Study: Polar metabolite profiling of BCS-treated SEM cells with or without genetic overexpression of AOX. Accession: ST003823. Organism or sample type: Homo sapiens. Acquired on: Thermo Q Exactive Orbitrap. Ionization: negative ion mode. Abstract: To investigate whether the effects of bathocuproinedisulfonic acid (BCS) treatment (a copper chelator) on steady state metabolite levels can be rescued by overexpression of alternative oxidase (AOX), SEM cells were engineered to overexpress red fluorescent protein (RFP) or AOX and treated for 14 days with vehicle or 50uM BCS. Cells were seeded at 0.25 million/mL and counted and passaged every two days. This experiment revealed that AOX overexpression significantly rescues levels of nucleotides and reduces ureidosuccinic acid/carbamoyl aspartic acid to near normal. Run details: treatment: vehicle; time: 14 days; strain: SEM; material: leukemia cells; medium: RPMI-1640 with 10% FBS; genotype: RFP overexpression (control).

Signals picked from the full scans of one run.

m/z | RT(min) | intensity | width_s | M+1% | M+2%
261.149 | 8.85 | 7.7e4 | 29 | - | -
127.076 | 8.85 | 7.1e4 | 30 | - | -
347.026 | 8.87 | 3.8e5 | 23 | 19 | -
381.031 | 8.87 | 3.0e5 | 34 | - | -
448.122 | 8.87 | 1.2e5 | 6 | 22 | -
80.965 | 8.87 | 7.3e5 | 36 | - | -
233.155 | 8.87 | 2.8e5 | 28 | 18 | -
242.080 | 8.87 | 2.4e5 | 9 | - | -
392.036 | 8.87 | 2.0e5 | 12 | - | -
239.059 | 8.87 | 1.9e5 | 30 | - | -
95.980 | 8.87 | 1.8e5 | 29 | - | -
408.046 | 8.87 | 1.6e5 | 7 | - | -
159.066 | 8.87 | 1.6e5 | 21 | - | -
264.160 | 8.87 | 1.3e5 | 28 | - | -
108.003 | 8.87 | 1.1e5 | 29 | - | -
205.160 | 8.87 | 9.8e4 | 24 | - | -
316.117 | 8.87 | 7.1e4 | 4 | - | -
318.096 | 8.89 | 6.3e5 | 7 | - | -
171.006 | 8.90 | 1.2e6 | 7 | - | -
88.040 | 8.90 | 1.0e6 | 10 | - | -
439.148 | 8.90 | 8.8e5 | 9 | 19 | 2
143.108 | 8.90 | 7.8e5 | 33 | - | -
245.030 | 8.90 | 3.3e5 | 13 | - | -
341.072 | 8.90 | 2.7e5 | 4 | - | -
110.025 | 8.90 | 2.7e5 | 32 | - | -
92.047 | 8.90 | 2.7e5 | 10 | - | -
256.095 | 8.90 | 2.4e5 | 9 | 17 | -
233.030 | 8.90 | 2.2e5 | 25 | - | -
130.998 | 8.90 | 1.2e5 | 27 | - | -
185.112 | 8.90 | 9.7e4 | 26 | - | -
144.030 | 8.90 | 9.6e4 | 26 | - | -
294.069 | 8.90 | 8.4e4 | 6 | - | -
349.058 | 8.92 | 1.1e6 | 4 | 10 | -
389.034 | 8.92 | 1.4e5 | 4 | - | -
506.095 | 8.92 | 9.1e4 | 6 | - | -
458.902 | 8.92 | 7.6e4 | 18 | - | -
119.035 | 8.92 | 1.5e6 | 10 | - | -
192.023 | 8.92 | 1.5e6 | 10 | - | -
157.123 | 8.92 | 1.0e6 | 35 | - | -
121.029 | 8.92 | 7.0e5 | 36 | - | -
